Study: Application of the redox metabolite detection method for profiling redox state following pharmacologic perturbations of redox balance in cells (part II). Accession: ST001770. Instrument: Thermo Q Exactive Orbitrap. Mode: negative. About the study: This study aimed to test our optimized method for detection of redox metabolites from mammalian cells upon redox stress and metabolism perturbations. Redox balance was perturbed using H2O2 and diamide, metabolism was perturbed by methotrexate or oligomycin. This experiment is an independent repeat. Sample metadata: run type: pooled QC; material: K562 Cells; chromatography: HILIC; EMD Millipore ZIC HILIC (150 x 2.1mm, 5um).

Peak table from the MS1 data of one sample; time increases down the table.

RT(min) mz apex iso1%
14.10 128.035 1.0e6 -
14.10 115.004 1.8e5 -
14.10 188.020 9.6e4 -
14.10 755.375 9.5e4 -
14.10 161.009 7.9e4 -
14.10 173.130 6.4e4 -
14.10 347.122 5.9e4 -
14.14 174.102 6.9e5 7
14.14 619.308 6.2e5 24
14.14 143.108 5.6e5 -
14.14 717.426 3.3e5 35
14.14 293.176 2.9e5 -
14.14 543.312 2.7e5 24
14.14 229.062 2.4e5 -
14.14 559.276 1.7e5 -
14.14 891.539 1.6e5 41
14.14 869.558 1.6e5 37
14.14 967.536 1.1e5 41
14.14 739.408 9.8e4 -
14.14 113.025 8.9e4 -
14.14 163.062 8.8e4 -
14.14 989.515 8.6e4 -
14.14 733.392 8.3e4 -
14.14 77.274 8.2e4 -
14.14 557.306 7.9e4 -
14.14 132.080 7.4e4 -
14.14 95.980 6.5e4 -
14.14 135.045 6.5e4 -
14.14 705.452 5.8e4 -
14.18 173.096 3.4e5 -
14.18 173.098 2.5e5 -
14.18 145.014 2.3e5 -
14.18 127.999 1.1e5 -
14.18 433.175 1.0e5 -
14.18 173.091 7.0e4 -
14.18 913.519 5.8e4 -
14.21 237.125 4.2e5 -
14.21 169.099 2.6e5 -
14.25 183.113 2.6e5 -
14.25 173.113 2.1e5 -
14.25 531.336 8.3e4 23
14.25 294.135 7.8e4 -
14.28 170.997 1.1e5 -
14.28 566.297 8.3e4 28
14.28 294.180 6.4e4 -
14.28 133.087 6.1e4 -
14.28 174.017 6.1e4 -
14.32 370.203 3.3e5 -
14.32 391.181 2.9e5 12
14.32 385.163 1.4e5 15
14.32 251.094 1.3e5 -
14.32 369.188 9.9e4 -
14.32 235.171 8.6e4 20
14.32 761.391 7.4e4 -
14.32 158.127 6.5e4 -
14.43 91.022 8.7e5 -
14.43 143.108 5.4e5 -
14.43 293.064 4.7e5 -
14.43 178.060 3.5e5 7
14.43 391.041 6.1e4 -
14.47 235.079 2.8e5 -
14.47 295.034 9.6e4 -
14.47 279.069 8.0e4 -
14.47 335.027 6.6e4 -
14.47 413.163 6.2e4 -
14.47 331.011 5.9e4 -
14.47 194.947 5.9e4 -
14.47 511.140 5.8e4 -
14.50 239.140 1.0e5 -
14.54 89.024 3.7e5 -
14.54 315.046 1.6e5 10
14.54 301.051 1.4e5 12
14.54 172.958 1.1e5 -
14.57 94.981 9.4e5 -
14.57 337.028 6.9e4 -
14.61 128.035 8.0e5 -
14.61 213.982 4.3e5 8
14.61 413.023 5.9e4 -
14.65 187.120 1.5e5 -
14.65 78.959 1.4e5 -
14.72 128.035 8.7e5 -
14.72 94.993 2.1e5 -
14.79 194.906 7.4e4 -
14.87 100.986 2.6e5 -
14.94 121.030 7.8e5 -
14.94 143.108 5.0e5 -
14.94 116.929 8.6e4 -
14.94 112.937 7.2e4 -
15.05 128.035 9.8e5 -
15.09 143.108 5.0e5 -
15.09 115.077 3.0e5 -
15.09 78.959 1.3e5 -
15.09 152.927 9.0e4 -
15.09 260.893 6.7e4 -
15.09 112.988 6.7e4 -
15.12 89.025 3.5e5 -
15.20 121.030 7.4e5 -
15.23 78.959 1.2e5 -
15.23 192.920 1.1e5 -
15.27 143.108 5.1e5 -
15.27 258.892 7.2e4 -
15.27 220.900 5.9e4 -
15.30 122.968 2.2e5 -
15.34 216.929 1.0e5 -
15.38 166.055 3.8e5 -
15.45 96.970 5.6e5 -
15.45 143.108 5.0e5 -
15.45 90.971 3.2e5 -
15.45 78.959 1.3e5 -
15.49 128.035 8.3e5 -
15.49 94.993 2.3e5 -
15.49 158.944 1.3e5 -
15.49 112.988 5.9e4 -
15.60 213.982 6.3e5 8
15.67 96.970 5.5e5 -
15.67 118.952 1.1e5 -
15.71 280.874 6.8e4 -
15.71 112.988 6.5e4 -
15.74 444.948 2.8e5 -
15.74 115.076 2.7e5 -
15.78 224.916 1.6e5 -
15.82 245.954 1.0e5 -
15.89 96.970 4.9e5 -
15.89 115.077 2.7e5 -
16.07 141.002 7.9e4 -
16.11 96.970 5.1e5 -
16.14 94.981 8.6e5 -
16.14 214.000 9.0e4 -
16.18 94.993 2.8e5 -
16.18 115.076 2.7e5 10
16.18 129.019 2.7e5 -
16.18 147.030 2.2e5 -
16.29 128.035 8.0e5 -
16.33 204.914 5.8e4 -
16.40 115.077 2.8e5 -
16.44 90.971 3.1e5 -
16.44 156.943 2.8e5 -
16.44 100.986 2.5e5 -
16.47 94.981 8.8e5 -
16.55 176.942 7.2e4 -
16.62 180.958 8.0e4 -
16.69 94.981 8.1e5 -
16.69 166.054 3.9e5 -
16.69 78.959 1.1e5 -
16.73 96.970 4.3e5 -
16.91 94.993 3.0e5 -
16.95 128.035 7.8e5 -
16.98 143.108 4.9e5 -
16.98 115.077 2.8e5 -
16.98 328.926 6.0e4 -
17.20 250.948 1.3e5 -
17.24 115.076 2.9e5 -
17.24 78.959 9.9e4 -
17.24 140.966 5.8e4 -
17.28 100.986 2.6e5 -
17.28 74.994 6.7e4 -
17.31 94.993 3.4e5 -
17.35 335.017 7.0e4 -
17.39 154.960 8.6e4 -
17.42 96.970 4.0e5 -
17.57 94.981 7.7e5 -
17.68 115.076 2.9e5 -
17.79 94.993 3.8e5 -
17.79 89.024 2.9e5 -
17.79 90.971 2.8e5 -
17.79 87.045 1.3e5 -
17.79 194.953 9.2e4 -
17.82 172.971 1.2e5 -
17.86 128.035 7.5e5 -
17.90 254.919 1.0e5 -
17.93 394.966 7.3e5 17
17.97 115.076 2.8e5 -
17.97 234.945 6.2e4 -
18.08 94.981 7.9e5 -
18.08 100.986 3.4e5 -
18.12 143.108 5.1e5 -
18.12 94.993 4.2e5 -
18.15 222.915 2.4e5 -
18.26 128.035 7.4e5 -
18.37 143.108 4.4e5 -
18.41 156.909 1.6e5 -
18.48 200.958 1.1e5 -
18.52 262.908 1.1e5 -
18.52 246.930 7.9e4 -
18.55 266.929 1.5e5 -
18.55 328.880 1.3e5 -
18.55 264.908 1.2e5 -
18.55 394.852 1.1e5 -
18.55 370.873 8.7e4 -
18.55 304.901 7.9e4 -
18.57 436.845 9.1e4 -
18.57 311.892 7.7e4 -
18.59 120.972 1.9e5 -
18.59 344.878 1.2e5 -
18.59 376.866 1.1e5 -
18.59 434.844 9.5e4 -
18.59 396.862 8.4e4 -
18.59 291.895 8.3e4 -
18.59 397.860 8.2e4 -
18.59 417.856 7.9e4 -
18.59 478.858 7.3e4 -
18.59 438.866 6.9e4 -
18.59 500.816 6.5e4 -
18.61 364.874 7.7e4 -
18.63 129.019 2.0e5 -
18.63 641.778 7.0e4 -
18.63 661.774 6.9e4 -
18.63 294.135 6.8e4 -
18.63 450.842 6.4e4 -
18.63 333.899 6.0e4 -
18.70 128.035 6.2e5 -
18.73 91.022 9.9e5 -
18.73 94.981 8.5e5 -
18.73 75.009 2.2e5 -
18.73 950.691 2.0e5 -
18.73 228.943 1.1e5 -
18.77 143.108 5.3e5 -
18.77 101.061 1.8e5 -
18.81 122.963 3.3e5 -
18.81 264.908 1.6e5 -
18.81 264.161 1.4e5 -
18.82 654.790 6.3e4 -
18.84 348.888 6.6e5 -
18.84 220.179 2.5e5 -
18.84 580.814 1.6e5 -
18.86 696.774 1.7e5 -
18.88 314.900 1.1e6 -
18.88 368.384 9.0e5 50
18.88 80.012 9.0e5 -
18.88 246.943 8.1e5 -
18.88 484.851 7.9e5 -
18.88 442.865 6.0e5 -
18.88 295.405 4.6e5 -
18.88 228.943 4.3e5 -
18.88 508.837 4.2e5 -
18.88 82.975 3.5e5 -
18.88 633.297 3.3e5 -
18.88 102.990 2.8e5 -
18.88 362.892 1.9e5 -
18.88 270.929 1.9e5 -
18.88 482.871 1.9e5 -
18.88 417.856 1.2e5 -
18.88 352.863 9.8e4 -
18.90 683.778 7.0e4 -
18.90 648.120 6.2e4 -
18.91 791.744 1.1e6 -
18.91 877.713 6.7e5 -
18.91 202.953 4.6e5 -
18.91 204.971 3.6e5 -
18.91 89.024 3.3e5 -
18.91 560.317 2.9e5 74
18.91 580.313 2.7e5 -
18.91 389.878 2.5e5 -
18.91 91.639 2.4e5 -
18.91 256.927 2.4e5 -
18.91 91.638 1.9e5 -
18.91 228.947 1.5e5 -
18.91 438.865 1.2e5 -
18.93 683.443 2.6e5 -
18.93 310.935 2.1e5 -
18.93 402.885 1.8e5 -
18.93 692.786 5.8e4 -
18.95 336.901 8.3e5 -
18.95 897.708 7.8e5 -
18.95 526.828 6.2e5 -
18.95 277.925 5.4e5 -
18.95 171.961 4.4e5 -
18.95 613.301 4.3e5 -
18.95 931.697 4.0e5 -
18.95 666.282 3.8e5 57
18.95 758.759 3.8e5 -
18.95 237.932 2.8e5 -
18.95 80.965 2.8e5 -
18.95 376.907 2.3e5 -
18.95 416.900 1.7e5 -
18.95 235.122 1.2e5 -
18.95 468.856 1.1e5 -
18.97 686.281 2.5e5 95
18.98 844.728 1.1e6 -
18.98 652.791 8.2e5 -
18.98 970.688 6.3e5 -
18.98 908.711 6.1e5 -
18.98 825.732 5.7e5 69
18.98 864.724 5.2e5 -
18.98 480.853 4.6e5 -
18.98 950.692 4.3e5 -
18.98 294.887 2.9e5 -
18.98 378.887 1.9e5 -
18.98 296.919 1.7e5 -
18.98 335.398 1.0e5 -
18.98 286.891 9.7e4 -
19.00 633.798 1.5e5 -
19.02 401.370 9.5e5 -
19.02 771.748 9.0e5 -
19.02 453.850 7.9e5 -
19.02 228.944 5.2e5 -
19.02 188.948 5.0e5 -
19.02 228.920 4.7e5 -
19.02 207.954 3.8e5 -
19.02 270.942 3.6e5 -
19.02 294.921 3.3e5 -
19.02 168.962 2.4e5 -
19.02 269.928 2.2e5 -
19.02 343.897 1.8e5 -
19.02 124.002 1.3e5 -
19.02 436.845 9.8e4 -
19.02 336.892 9.1e4 -
19.02 283.265 9.0e4 -
19.04 400.847 1.4e5 -
19.04 266.929 1.3e5 -
19.05 228.921 4.4e5 -
19.05 306.922 1.8e5 -
19.05 315.402 1.2e5 -
19.05 229.026 7.9e4 -
19.07 294.917 7.8e4 -
19.09 188.930 5.2e5 -
19.09 122.963 4.0e5 -
19.09 188.931 3.7e5 -
19.09 101.989 3.0e5 -
19.09 334.875 2.1e5 -
19.09 208.954 2.0e5 -
19.09 129.019 1.5e5 -
19.09 250.145 9.4e4 -
19.09 653.796 8.5e4 -
19.09 386.881 7.1e4 -
19.13 188.948 4.1e5 -
19.13 228.944 3.3e5 -
19.13 122.964 2.5e5 -
19.13 100.989 1.8e5 -
19.13 372.894 1.5e5 -
19.13 124.040 8.9e4 -
19.13 400.833 8.0e4 -
19.13 590.816 6.4e4 -
19.13 364.874 6.0e4 -
19.14 356.905 9.4e4 -
19.16 328.880 1.2e5 -
19.16 394.852 8.3e4 -
19.16 344.878 7.8e4 -
19.16 228.950 6.8e4 -
19.20 200.957 1.5e5 -
19.20 224.916 1.1e5 -
19.20 235.170 1.0e5 -
19.20 332.901 7.1e4 -
19.23 873.383 2.1e5 -
19.23 166.054 1.9e5 -
19.23 966.018 1.3e5 -
19.23 205.160 6.8e4 -
19.25 683.272 7.3e4 34
19.27 802.742 1.6e5 -
19.27 156.943 1.6e5 -
19.27 732.094 1.5e5 -
19.27 789.408 1.4e5 -
19.27 860.053 1.4e5 -
19.27 931.197 6.3e4 -
19.31 754.088 1.6e5 -
19.31 154.015 6.3e4 -
19.34 81.046 6.6e4 -
19.38 620.786 1.8e5 -
19.38 693.766 1.6e5 17
19.38 673.770 1.6e5 17
19.38 734.738 1.5e5 -
19.38 640.782 1.4e5 23
19.38 946.670 1.4e5 -
19.38 587.799 1.3e5 23
19.38 746.748 1.1e5 -
19.38 567.803 9.1e4 -
19.40 408.856 3.2e5 10
19.40 375.870 2.0e5 -
19.40 648.769 8.1e4 22
19.41 416.843 8.1e5 5
19.41 456.835 4.3e5 -
19.41 355.873 3.1e5 10
19.41 628.773 2.6e5 -
19.41 522.807 2.5e5 -
19.41 840.705 2.1e5 -
19.41 562.800 2.1e5 -
19.41 681.757 9.1e4 -
19.41 689.744 6.9e4 -
19.41 383.857 6.6e4 -
19.41 636.760 6.2e4 -
19.41 603.773 6.2e4 -
19.41 656.756 6.1e4 -
19.41 595.786 6.0e4 -
19.43 310.878 7.0e5 4
19.43 350.871 6.2e5 6
19.43 644.747 1.4e5 -
19.43 363.860 1.2e5 -
19.45 432.817 5.1e5 7
19.45 472.809 2.7e5 -
19.45 538.780 1.8e5 -
19.45 191.020 1.8e5 -
19.45 424.829 1.6e5 -
19.45 578.774 1.3e5 -
19.45 660.721 9.9e4 -
19.45 594.748 9.8e4 -
19.45 371.847 8.7e4 -
19.47 366.845 4.3e5 4
19.47 554.756 1.6e5 -
19.47 676.697 8.6e4 -
19.47 440.803 6.8e4 -
